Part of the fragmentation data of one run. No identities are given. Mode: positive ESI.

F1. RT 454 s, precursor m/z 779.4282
# ProductMz, rel. int.
133.0839, 2
177.1124, 1
221.1387, 1
239.0885, 1
285.2773, 2
287.1483, 1
309.2779, 1
659.4700, 23
660.4739, 5
661.4794, 3
677.4841, 3
678.4824, 9
679.4860, 5
680.4861, 2
699.5236, 6
700.5273, 5
701.5333, 2
779.4197, 100

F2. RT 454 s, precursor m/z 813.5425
# ProductMz, rel. int.
127.1495, 2
227.2032, 4
251.0872, 2
259.0843, 3
277.0962, 2
341.2337, 2
438.2917, 2
489.7452, 2
524.3687, 2
716.5499, 84
717.5566, 36
718.5602, 9
719.5527, 9
721.5060, 100
722.5110, 5
722.6705, 2
809.6060, 2
810.6172, 3

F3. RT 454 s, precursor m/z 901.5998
# ProductMz, rel. int.
133.0863, 3
233.0691, 5
251.0827, 6
297.2732, 4
661.4247, 3
675.4705, 3
677.4790, 3
735.3917, 3
804.6042, 100
805.6088, 48
806.6097, 13
807.5844, 5
807.6453, 5
809.5588, 79
810.5601, 15
884.5444, 4
889.5234, 3
898.5948, 4

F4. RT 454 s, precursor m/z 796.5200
# ProductMz, rel. int.
133.0886, 20
151.0932, 7
227.2003, 25
228.2003, 8
267.8910, 8
426.3206, 8
445.2450, 7
672.5147, 9
699.5350, 9
700.5551, 11
715.4612, 8
716.5501, 100
717.5526, 52
718.5461, 9
721.5081, 30
789.0384, 8
793.1932, 8
793.5331, 8

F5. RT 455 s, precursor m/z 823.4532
# ProductMz, rel. int.
133.0832, 3
227.2012, 5
265.1051, 3
287.1398, 3
309.2750, 3
375.1877, 3
703.4948, 35
704.4967, 11
705.5071, 7
721.5051, 4
722.5064, 9
723.5153, 7
724.5048, 4
743.5546, 6
744.5603, 6
757.1442, 2
821.0131, 4
823.4474, 100

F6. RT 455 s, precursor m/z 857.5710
# ProductMz, rel. int.
109.1047, 6
133.0864, 5
199.1733, 10
200.1693, 10
227.2029, 16
255.2298, 6
309.2875, 10
315.0811, 6
760.5767, 100
761.5805, 63
761.9386, 6
762.5809, 33
763.5851, 6
765.5352, 68
766.5347, 16
781.5007, 10
812.4719, 6
854.5580, 6

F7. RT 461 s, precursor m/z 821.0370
# ProductMz, rel. int.
133.0832, 19
150.1369, 9
171.1414, 12
199.1684, 100
200.1728, 17
227.2011, 90
228.2061, 30
255.2310, 22
305.1588, 9
309.2843, 13
327.2089, 10
443.2929, 11
459.6916, 10
463.2505, 10
575.3583, 11
810.0444, 15
818.5512, 95
819.0488, 73

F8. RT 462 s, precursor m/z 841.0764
# ProductMz, rel. int.
133.0858, 17
137.0620, 8
171.1388, 18
199.1698, 55
200.1748, 10
227.2009, 86
228.2056, 12
243.1219, 9
255.2311, 24
256.2385, 11
309.2746, 8
415.2810, 13
801.4993, 10
837.8321, 9
838.5499, 10
839.4858, 10
839.5614, 8
841.0669, 100

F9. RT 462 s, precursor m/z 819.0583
# ProductMz, rel. int.
133.0852, 16
171.1411, 25
183.1707, 11
195.1244, 13
199.1685, 100
200.1758, 18
201.1099, 12
211.2045, 14
227.2021, 84
243.1182, 12
255.2314, 26
311.2953, 10
569.3151, 9
712.5304, 10
779.4678, 13
810.0416, 13
817.5253, 14
819.0490, 73

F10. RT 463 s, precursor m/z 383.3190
# ProductMz, rel. int.
98.9832, 59
125.1488, 30
126.9680, 32
225.0935, 35
225.9982, 29
226.1566, 36
243.0516, 29
245.0332, 29
265.2487, 29
265.8967, 35
268.2067, 33
300.9574, 30
313.1606, 30
337.8779, 35
345.2168, 30
346.2393, 32
348.8672, 33
381.2955, 100

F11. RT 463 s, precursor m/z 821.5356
# ProductMz, rel. int.
133.0863, 12
155.1474, 13
171.1358, 19
199.1675, 97
200.1748, 24
227.2012, 93
228.2025, 16
255.2314, 52
256.2357, 26
371.2337, 8
437.2341, 8
779.9760, 10
817.5313, 9
818.5472, 100
819.0504, 66
819.1502, 11
819.5518, 43
821.5236, 77

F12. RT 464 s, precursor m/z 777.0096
# ProductMz, rel. int.
133.0849, 27
171.1367, 30
177.1152, 10
199.1685, 94
200.1779, 12
227.1996, 100
228.2057, 11
243.1958, 10
255.2307, 22
283.2588, 19
309.2831, 11
635.3992, 8
677.4844, 12
767.0120, 9
774.5232, 77
774.6127, 10
775.0232, 63
776.9993, 74

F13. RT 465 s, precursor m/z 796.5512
# ProductMz, rel. int.
133.0846, 24
171.1376, 48
177.1112, 20
199.1683, 88
200.1722, 35
227.2012, 100
228.1995, 25
255.2322, 72
261.1335, 13
283.2665, 14
312.2997, 12
415.2554, 16
735.5177, 13
757.4514, 16
788.0334, 19
788.5425, 14
789.0426, 15
790.9897, 14

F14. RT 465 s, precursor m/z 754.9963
# ProductMz, rel. int.
129.0556, 10
137.0618, 14
171.1369, 30
199.1689, 81
200.1734, 9
227.2004, 92
228.2046, 15
255.2342, 33
256.2337, 21
679.4247, 9
743.9993, 10
744.4996, 9
746.9767, 12
751.6189, 11
752.5090, 58
752.7675, 10
753.0132, 89
754.9882, 100

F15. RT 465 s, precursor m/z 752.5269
# ProductMz, rel. int.
133.0845, 18
199.1006, 24
199.1700, 82
200.1729, 20
201.1750, 15
227.2017, 100
228.2000, 22
244.1349, 12
255.2337, 40
264.2657, 12
287.1571, 14
311.2991, 16
318.1592, 13
523.1455, 14
672.4438, 14
743.9968, 20
744.4976, 27
746.4738, 15

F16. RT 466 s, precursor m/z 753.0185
# ProductMz, rel. int.
95.0446, 11
133.0815, 36
155.1437, 14
171.1409, 19
199.1685, 93
201.1754, 12
227.2010, 100
255.2312, 20
256.2418, 20
262.1402, 12
305.2187, 12
327.2162, 14
332.1908, 12
421.1934, 12
437.2374, 16
525.3080, 12
744.5021, 14
753.0164, 74

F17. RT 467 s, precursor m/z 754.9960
# ProductMz, rel. int.
107.9697, 7
171.1367, 36
199.1685, 36
200.1694, 11
227.1999, 53
248.8584, 8
255.2310, 34
256.2355, 8
437.2381, 7
532.8256, 7
636.4207, 7
685.9515, 8
708.1066, 7
743.9978, 19
744.4916, 8
752.5075, 100
753.0093, 76
754.9864, 86

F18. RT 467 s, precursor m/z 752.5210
# ProductMz, rel. int.
109.1031, 8
133.0852, 19
137.0582, 9
171.1371, 24
199.1681, 83
200.1745, 11
227.2004, 100
228.2056, 20
239.1586, 8
254.1513, 9
255.2324, 42
256.2330, 9
264.8477, 9
287.1460, 13
331.1638, 9
619.3852, 9
744.4986, 13
746.9821, 14

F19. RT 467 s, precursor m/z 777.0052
# ProductMz, rel. int.
171.1386, 22
199.1703, 32
200.1678, 8
227.2018, 24
228.1999, 14
255.2322, 36
256.2347, 12
283.2577, 12
350.1946, 9
382.1285, 8
735.3289, 8
735.4397, 14
766.0099, 13
766.5002, 12
774.5262, 54
775.0241, 47
775.1672, 9
776.9996, 100

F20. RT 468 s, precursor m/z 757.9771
# ProductMz, rel. int.
155.0733, 10
166.0966, 10
171.1373, 23
199.1684, 25
227.2010, 46
255.2337, 21
256.2322, 11
287.1545, 11
515.3488, 10
643.3984, 10
746.9754, 12
753.8252, 10
754.0234, 10
754.5046, 13
754.9857, 72
755.4909, 100
755.9882, 34
757.9707, 73

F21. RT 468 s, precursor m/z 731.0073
# ProductMz, rel. int.
133.0850, 15
171.1375, 12
199.1669, 62
200.1723, 15
227.2010, 60
228.2040, 24
255.2336, 52
270.2458, 12
287.1330, 16
311.2908, 14
331.1682, 14
633.4619, 18
707.8683, 13
721.9855, 16
722.9982, 15
724.4513, 16
725.4459, 14
730.9963, 100

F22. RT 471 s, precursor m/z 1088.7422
# ProductMz, rel. int.
95.0852, 7
111.0455, 8
127.1182, 9
154.0573, 8
171.1385, 54
172.1379, 17
199.1693, 7
227.2008, 86
228.2003, 26
292.3015, 6
306.9575, 8
337.1002, 10
397.2018, 6
411.2220, 6
531.2844, 6
733.4451, 8
814.2508, 9
1088.7278, 100

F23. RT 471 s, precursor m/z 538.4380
# ProductMz, rel. int.
111.1158, 7
117.0914, 8
124.1167, 7
131.0666, 12
166.0914, 7
171.1360, 14
177.1131, 7
197.2220, 11
227.1973, 18
233.0827, 8
268.2687, 12
285.2797, 8
329.3029, 8
411.2173, 7
499.2773, 9
521.4039, 30
536.3216, 13
538.4319, 100

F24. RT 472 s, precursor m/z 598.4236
# ProductMz, rel. int.
117.0914, 10
125.0576, 10
133.0858, 11
171.9716, 10
179.0086, 12
227.1976, 13
228.2094, 12
278.8101, 13
283.2650, 15
311.2933, 100
312.2971, 19
391.2046, 18
450.4033, 10
495.3358, 11
523.2723, 11
589.9075, 15
590.4024, 24
592.8789, 10

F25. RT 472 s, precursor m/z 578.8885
# ProductMz, rel. int.
133.0854, 4
155.0732, 4
227.1996, 10
243.1264, 4
311.2947, 100
312.2998, 32
313.2989, 8
411.2144, 8
463.2530, 4
517.6029, 4
567.8879, 22
568.3905, 17
568.8965, 9
570.3677, 18
570.8682, 8
576.4065, 69
576.9036, 60
578.8804, 61

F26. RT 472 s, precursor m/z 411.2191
# ProductMz, rel. int.
229.0572, 10
346.0915, 9
409.3024, 7
411.2148, 100

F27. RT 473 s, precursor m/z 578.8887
# ProductMz, rel. int.
117.0934, 8
171.1355, 12
186.9822, 8
227.1997, 14
261.1555, 8
305.1519, 9
311.2940, 100
312.2964, 38
411.2145, 13
491.4199, 18
492.4225, 10
567.8926, 46
568.3866, 37
569.3904, 10
569.8907, 9
570.8675, 15
576.4031, 73
576.9018, 85

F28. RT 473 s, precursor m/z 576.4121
# ProductMz, rel. int.
227.2132, 7
247.7981, 7
311.2939, 100
312.2997, 24
313.2942, 11
373.3335, 7
411.2202, 12
423.2104, 7
466.0682, 6
479.3990, 6
491.4123, 8
492.4288, 10
567.8885, 11
568.3935, 14
568.8934, 16
569.6250, 6
570.3645, 8
570.8671, 10

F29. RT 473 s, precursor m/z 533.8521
# ProductMz, rel. int.
109.1025, 6
171.1370, 21
175.1038, 6
227.1990, 34
227.2401, 6
311.2935, 100
312.2982, 10
340.7343, 6
411.2148, 6
431.7728, 7
434.2435, 7
523.8667, 19
524.3659, 25
526.3504, 16
526.8364, 30
527.3444, 10
531.3700, 14
531.8735, 16

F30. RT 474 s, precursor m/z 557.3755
# ProductMz, rel. int.
111.0466, 8
171.1360, 11
227.1997, 14
305.1695, 8
311.2940, 100
312.2975, 31
313.3026, 10
491.4123, 14
545.8813, 22
546.3775, 11
546.8867, 11
548.3587, 26
548.8517, 35
553.9151, 10
554.3895, 38
554.8876, 46
555.3977, 38
557.3718, 39

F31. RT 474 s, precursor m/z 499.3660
# ProductMz, rel. int.
99.9697, 40
129.9808, 38
132.0997, 36
171.1324, 31
226.2104, 47
227.2011, 95
258.2529, 38
360.1981, 35
394.4091, 100
412.2241, 35
469.4318, 27
486.1177, 35
496.4002, 31
497.4658, 24

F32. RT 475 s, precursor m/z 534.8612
# ProductMz, rel. int.
171.1377, 8
227.2033, 10
241.1352, 9
311.2942, 100
312.2982, 23
313.2980, 10
338.2035, 9
347.1650, 14
411.2233, 9
523.8599, 25
524.3607, 17
524.8719, 11
525.3740, 11
526.3399, 33
526.8468, 29
532.3766, 52
532.8815, 36
534.8535, 92

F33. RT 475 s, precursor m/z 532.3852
# ProductMz, rel. int.
125.0599, 8
155.0707, 7
175.0987, 14
227.1968, 12
311.2946, 100
312.2997, 18
313.2955, 12
333.1839, 7
391.2312, 7
391.7368, 7
489.0989, 7
493.3599, 8
523.8618, 39
524.3679, 15
524.8615, 11
526.3461, 20
526.8444, 23
527.3488, 11

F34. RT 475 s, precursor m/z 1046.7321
# ProductMz, rel. int.
123.1220, 5
129.0623, 6
173.0736, 5
223.2095, 5
227.2016, 19
228.2016, 5
257.0149, 6
311.2948, 100
312.2980, 20
648.9167, 5
814.4380, 5
910.4224, 5
923.6858, 6
925.6869, 5
961.5994, 5
1036.5144, 6
1044.7209, 6
1046.7186, 87

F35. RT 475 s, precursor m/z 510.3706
# ProductMz, rel. int.
109.0985, 7
137.0583, 7
155.0707, 8
171.1378, 18
227.1994, 10
287.2655, 9
311.2950, 100
312.2972, 32
465.1507, 8
469.4402, 13
493.3246, 7
493.3555, 8
501.8570, 29
502.3524, 32
504.3301, 36
504.8300, 25
507.9117, 8
510.3649, 38

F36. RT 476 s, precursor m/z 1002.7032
# ProductMz, rel. int.
133.0861, 5
171.1388, 4
227.2023, 9
228.2005, 2
311.2950, 53
312.2967, 10
313.3004, 4
411.2145, 2
428.7875, 2
507.7670, 2
723.3644, 2
746.4601, 2
865.3025, 2
985.6660, 4
986.6664, 3
987.6762, 2
1000.6779, 13
1002.6920, 100

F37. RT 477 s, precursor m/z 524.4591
# ProductMz, rel. int.
111.1170, 6
133.0848, 11
141.1665, 7
225.2607, 6
265.1668, 10
269.2813, 7
283.1760, 27
311.2970, 8
312.3008, 7
313.3110, 9
357.3364, 13
359.1766, 6
403.7465, 6
404.2580, 7
463.3985, 6
507.4254, 100
508.4246, 42
509.4359, 16

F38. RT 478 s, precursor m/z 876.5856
# ProductMz, rel. int.
127.0800, 59
171.1329, 54
312.2965, 73
312.3342, 56
313.3039, 93
333.1799, 59
482.2633, 51
581.8707, 63
592.3051, 49
703.5523, 49
726.3894, 51
856.5779, 51
868.0876, 88
868.5642, 56
872.6149, 100
873.6358, 59
874.5469, 51
874.6988, 63

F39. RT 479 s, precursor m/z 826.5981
# ProductMz, rel. int.
99.0442, 4
133.0897, 5
137.0587, 4
192.0455, 4
255.2265, 4
309.2779, 4
311.2941, 98
312.2958, 30
445.6560, 4
547.2767, 4
625.4205, 5
695.1296, 4
727.1827, 4
809.5566, 23
810.5615, 10
811.5710, 6
815.4871, 4
826.5915, 100

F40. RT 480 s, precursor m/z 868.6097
# ProductMz, rel. int.
109.1001, 4
110.1037, 4
145.0885, 4
171.1383, 35
172.1425, 6
199.1679, 5
227.2019, 89
227.2533, 4
228.2079, 6
255.2279, 5
311.2952, 33
312.2964, 9
504.2962, 4
729.4447, 4
787.5139, 6
854.5717, 7
866.3141, 4
868.6013, 100

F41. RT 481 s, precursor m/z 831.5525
# ProductMz, rel. int.
133.0892, 8
200.8647, 5
227.2018, 7
228.1973, 5
271.2171, 7
393.3595, 5
481.2599, 6
482.2548, 5
547.2564, 7
599.0157, 5
743.4903, 9
808.5983, 5
824.0424, 7
824.5450, 8
827.6046, 6
828.5947, 10
829.5332, 27
831.5462, 100

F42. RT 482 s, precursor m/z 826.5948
# ProductMz, rel. int.
99.0455, 10
115.0800, 10
133.0893, 13
171.1405, 32
177.1646, 12
200.1729, 11
227.2011, 50
228.2003, 15
309.2737, 12
311.2953, 85
312.3000, 16
436.2711, 10
685.4162, 11
743.4745, 17
748.8080, 13
809.5631, 14
824.5753, 69
826.6050, 100

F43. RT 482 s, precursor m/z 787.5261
# ProductMz, rel. int.
227.1952, 6
255.2335, 4
311.2902, 7
312.2939, 11
313.3155, 5
390.1839, 4
397.3285, 5
415.2201, 5
632.4061, 5
643.3473, 5
648.4152, 6
719.7020, 5
739.3797, 5
763.4241, 5
783.5761, 4
784.1373, 4
784.5510, 5
787.5161, 100

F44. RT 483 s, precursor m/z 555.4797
# ProductMz, rel. int.
95.0852, 3
129.9900, 4
177.1064, 3
226.2164, 50
227.2211, 13
254.1701, 4
254.2478, 74
255.2331, 7
255.2521, 14
256.2511, 3
311.2953, 3
327.2681, 5
328.3043, 3
345.2672, 4
346.2744, 4
353.2966, 4
355.1001, 4
555.4741, 100

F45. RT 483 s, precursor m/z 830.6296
# ProductMz, rel. int.
171.1403, 4
177.1117, 4
199.1720, 5
227.2011, 19
265.2618, 3
311.2955, 100
312.2955, 21
593.9952, 3
685.4158, 3
744.5030, 3
813.5955, 11
814.5953, 7
824.0311, 5
826.5558, 5
826.6045, 12
827.6120, 8
828.6102, 3
830.6194, 93

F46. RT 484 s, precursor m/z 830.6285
# ProductMz, rel. int.
133.0885, 6
177.1057, 5
227.2017, 40
228.2046, 7
239.1467, 5
255.2350, 8
311.2944, 74
312.2983, 23
813.5923, 12
814.6028, 11
824.0529, 9
824.5541, 7
825.0499, 7
826.5259, 7
826.6075, 11
827.6032, 10
828.6047, 7
830.6181, 100

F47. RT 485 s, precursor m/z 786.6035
# ProductMz, rel. int.
171.1435, 3
205.1933, 4
227.2007, 20
255.2362, 3
272.8962, 3
274.1819, 3
309.2711, 6
311.2939, 100
312.2963, 34
638.7064, 3
681.0961, 3
750.4958, 4
769.5596, 8
770.5678, 10
771.5783, 4
780.0233, 4
780.5151, 6
786.5927, 81

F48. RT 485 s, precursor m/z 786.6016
# ProductMz, rel. int.
133.0846, 6
177.1136, 6
227.1993, 13
255.2286, 4
309.2859, 4
311.2944, 81
312.2990, 24
725.5380, 4
769.5673, 16
770.5688, 11
772.5502, 3
780.0168, 7
782.5567, 3
783.0035, 4
783.5222, 3
783.5797, 3
784.5665, 3
786.5913, 100

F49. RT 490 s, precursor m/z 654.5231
# ProductMz, rel. int.
135.9689, 7
191.1183, 7
199.1672, 41
200.1752, 7
221.1335, 7
227.1980, 30
228.2043, 11
250.1355, 7
307.1805, 8
311.2928, 100
312.2957, 24
313.3051, 7
347.2873, 7
351.2853, 7
407.2657, 8
524.8245, 8
638.4851, 10
654.5145, 42

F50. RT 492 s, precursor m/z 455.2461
# ProductMz, rel. int.
97.0278, 8
103.0362, 7
165.0605, 8
301.2761, 5
311.2916, 6
353.3036, 5
355.2975, 7
367.2065, 8
429.3513, 7
453.3270, 5
455.2413, 100

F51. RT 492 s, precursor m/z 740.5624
# ProductMz, rel. int.
111.0446, 7
131.0734, 7
165.0935, 8
171.1376, 35
173.1415, 7
226.2104, 9
227.1992, 100
228.2086, 9
255.0900, 7
492.2826, 9
633.9366, 8
661.4246, 7
683.4586, 8
705.4839, 10
727.4702, 8
736.0011, 32
736.5099, 14
738.9769, 8

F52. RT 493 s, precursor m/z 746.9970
# ProductMz, rel. int.
109.1048, 5
133.0858, 10
183.1731, 3
199.1696, 4
227.2009, 100
228.2053, 18
255.2348, 9
287.1471, 3
331.3156, 3
348.3527, 3
375.1982, 4
455.2503, 4
735.9954, 4
736.5069, 4
744.5148, 49
744.6611, 3
745.0134, 25
746.9929, 38

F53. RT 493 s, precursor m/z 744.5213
# ProductMz, rel. int.
110.1059, 6
111.0431, 5
133.0856, 19
183.1734, 6
199.1677, 8
227.2009, 100
227.2585, 4
228.2039, 20
229.2061, 7
243.1282, 6
255.2309, 7
309.2772, 4
419.2420, 7
735.9904, 14
736.4962, 7
741.4829, 6
742.4717, 8
744.5115, 98

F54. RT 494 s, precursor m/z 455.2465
# ProductMz, rel. int.
199.0600, 6
307.2120, 6
351.2892, 5
353.3060, 4
354.3066, 4
367.2017, 6
436.3298, 6
455.2408, 100

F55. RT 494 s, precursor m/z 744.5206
# ProductMz, rel. int.
109.1006, 5
183.1772, 5
199.1704, 7
227.2013, 100
228.2045, 26
239.1525, 4
255.2299, 10
287.1491, 4
327.2052, 4
437.2317, 8
487.3241, 5
735.9979, 11
736.4980, 14
736.9935, 6
739.0098, 5
741.4766, 6
742.5086, 4
744.5114, 69

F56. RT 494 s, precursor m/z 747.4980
# ProductMz, rel. int.
107.0739, 3
133.0872, 5
175.0953, 4
183.1810, 3
199.1690, 7
227.2009, 100
228.2045, 16
255.2324, 6
340.2633, 3
735.9959, 5
736.5010, 10
737.0033, 4
737.5016, 4
738.9916, 3
744.5125, 45
745.0135, 42
745.5164, 28
747.4901, 44

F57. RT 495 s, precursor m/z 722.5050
# ProductMz, rel. int.
123.1155, 6
133.0892, 6
155.0750, 5
199.1021, 5
199.1677, 9
227.2005, 100
228.2027, 10
239.1428, 6
255.2366, 9
287.1430, 5
309.2714, 5
393.2121, 6
713.9879, 7
714.4890, 8
714.9833, 8
716.4626, 11
720.4711, 6
722.5014, 55

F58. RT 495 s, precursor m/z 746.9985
# ProductMz, rel. int.
133.0848, 4
151.0932, 3
177.1113, 6
183.1729, 5
227.2007, 99
228.2045, 18
229.2073, 4
255.2329, 16
283.2651, 4
287.1526, 4
375.2040, 3
705.4462, 4
735.9988, 7
736.5023, 7
741.3843, 4
744.5121, 60
745.0170, 61
746.9889, 100

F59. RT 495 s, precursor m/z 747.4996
# ProductMz, rel. int.
109.1009, 4
177.1122, 5
183.1727, 3
199.1697, 7
227.2010, 100
228.2044, 21
255.2318, 7
283.2610, 5
340.2579, 3
705.4337, 5
736.5000, 7
737.0134, 4
738.4781, 6
738.9775, 3
744.5115, 34
745.0135, 53
745.5133, 23
747.4910, 53

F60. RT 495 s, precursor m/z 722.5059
# ProductMz, rel. int.
109.1036, 5
131.0734, 5
133.0867, 15
227.2008, 100
228.2030, 18
229.2107, 6
255.2308, 10
283.2693, 4
311.2953, 3
425.3075, 3
455.2420, 9
479.1993, 4
525.3027, 4
713.9847, 5
714.4966, 8
716.4794, 4
716.9608, 5
722.5004, 75

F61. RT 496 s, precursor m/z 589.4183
# ProductMz, rel. int.
99.0459, 7
133.0795, 5
155.1450, 10
182.0887, 6
199.1699, 38
200.1701, 10
227.2001, 77
228.2065, 12
239.1528, 6
243.1137, 6
283.2462, 6
303.1412, 6
381.1999, 6
493.8060, 6
581.9144, 6
584.9723, 5
587.4476, 7
589.4125, 100

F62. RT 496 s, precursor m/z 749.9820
# ProductMz, rel. int.
107.0716, 5
177.1091, 5
199.1722, 10
227.2007, 84
228.2048, 11
243.1201, 6
283.2676, 6
331.3136, 4
619.4017, 5
738.9796, 8
739.4738, 5
741.3789, 5
746.0201, 7
746.5071, 7
746.9872, 75
747.4888, 100
747.9924, 60
748.2100, 5

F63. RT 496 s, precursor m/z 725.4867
# ProductMz, rel. int.
131.0689, 5
133.0873, 11
199.1679, 7
227.2006, 100
228.2045, 17
255.2322, 6
469.3159, 4
705.4738, 4
713.9862, 8
714.4933, 11
714.9963, 5
715.4977, 5
716.4559, 6
716.9538, 5
722.4996, 30
723.0010, 52
723.4994, 22
725.4776, 55

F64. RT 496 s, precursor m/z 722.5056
# ProductMz, rel. int.
133.0855, 3
171.1371, 4
183.1737, 8
199.1665, 4
227.2015, 73
228.2038, 14
229.2087, 4
255.2324, 6
256.2399, 4
437.2478, 3
440.2754, 3
513.3510, 3
713.9921, 14
714.4809, 9
714.9815, 5
716.9524, 6
720.4760, 3
722.4957, 100

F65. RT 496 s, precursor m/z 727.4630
# ProductMz, rel. int.
111.0446, 7
133.0864, 5
199.1692, 9
200.1722, 5
227.2011, 66
228.2063, 15
229.1998, 5
255.2337, 8
256.2336, 6
507.2833, 5
716.4623, 7
716.9647, 6
718.9719, 5
723.5043, 10
724.4545, 5
724.9742, 89
725.4785, 71
727.4526, 100

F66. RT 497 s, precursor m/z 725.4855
# ProductMz, rel. int.
109.1015, 4
133.0843, 5
199.0975, 5
227.1998, 100
228.2018, 25
255.2330, 7
287.1454, 4
305.1648, 4
437.2380, 5
684.4366, 5
713.9862, 8
714.4886, 7
714.9904, 6
716.4635, 7
722.5001, 42
722.9996, 47
723.5008, 14
725.4801, 65

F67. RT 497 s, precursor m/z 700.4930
# ProductMz, rel. int.
118.0961, 7
133.0846, 18
227.2015, 100
228.2041, 13
255.2341, 10
331.1806, 8
455.2453, 11
473.1344, 6
487.3286, 8
666.4609, 6
691.9695, 12
692.4754, 9
692.9763, 8
693.8886, 6
694.4436, 8
697.4443, 8
697.5375, 7
700.4849, 61

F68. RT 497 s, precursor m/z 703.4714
# ProductMz, rel. int.
109.1068, 5
117.0549, 5
133.0856, 10
177.1110, 6
199.1667, 14
227.2006, 100
228.2051, 16
255.2303, 7
437.2354, 6
495.8449, 5
691.9767, 7
692.4772, 10
692.9774, 6
695.4501, 8
700.4816, 41
700.9852, 28
701.4841, 16
703.4675, 41

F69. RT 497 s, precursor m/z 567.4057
# ProductMz, rel. int.
137.1327, 8
199.1691, 49
200.1704, 10
227.2000, 61
228.2035, 18
349.2390, 10
362.7615, 10
384.7498, 11
463.2490, 8
471.2898, 13
484.2833, 8
498.8956, 9
506.2004, 11
514.3201, 9
546.5241, 10
561.8989, 10
564.3663, 10
567.3972, 100

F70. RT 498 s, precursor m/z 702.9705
# ProductMz, rel. int.
102.0679, 6
199.0981, 8
201.1101, 7
227.2014, 100
228.2040, 26
243.1269, 5
255.2333, 8
324.3344, 6
337.1017, 8
649.0740, 5
691.9737, 12
692.4624, 19
692.9745, 6
694.4406, 14
694.9484, 15
700.4849, 50
700.9856, 47
702.9632, 81

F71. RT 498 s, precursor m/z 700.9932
# ProductMz, rel. int.
95.0839, 9
133.0830, 9
177.1118, 8
199.1700, 10
225.1862, 6
227.1998, 100
228.2058, 24
255.2319, 13
382.2755, 6
619.3953, 8
691.9789, 18
692.4719, 14
692.9692, 10
694.9573, 20
697.4390, 9
698.4638, 13
699.4651, 9
700.9865, 71

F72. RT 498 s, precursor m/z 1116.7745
# ProductMz, rel. int.
99.0476, 8
141.1099, 8
166.0838, 10
199.1694, 56
227.2017, 75
228.2057, 12
255.2333, 12
309.2732, 7
369.7892, 8
428.3185, 8
455.2307, 10
479.2562, 8
749.9789, 8
857.3383, 8
952.5737, 8
974.9409, 8
1113.7352, 11
1116.7585, 100

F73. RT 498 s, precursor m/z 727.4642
# ProductMz, rel. int.
95.0852, 6
131.0940, 5
199.1675, 13
200.1731, 6
227.2010, 61
228.2020, 16
283.2606, 6
305.1559, 7
585.8011, 5
716.4623, 10
716.9725, 7
723.9968, 6
724.5065, 7
724.9749, 100
725.3822, 6
725.4813, 68
725.8945, 7
727.4555, 75

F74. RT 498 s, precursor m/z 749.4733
# ProductMz, rel. int.
227.2003, 80
228.2019, 21
255.2321, 13
283.2670, 18
288.1593, 8
340.2579, 7
643.4134, 6
705.4495, 7
705.9332, 9
717.5175, 6
721.7950, 7
738.4907, 7
738.9802, 11
739.4771, 8
745.5112, 16
746.9919, 80
747.4904, 100
749.4661, 65

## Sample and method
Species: Homo sapiens
Mass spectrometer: maXis
Preparation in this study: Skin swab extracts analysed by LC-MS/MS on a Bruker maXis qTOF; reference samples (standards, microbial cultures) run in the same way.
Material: skin swab
Project: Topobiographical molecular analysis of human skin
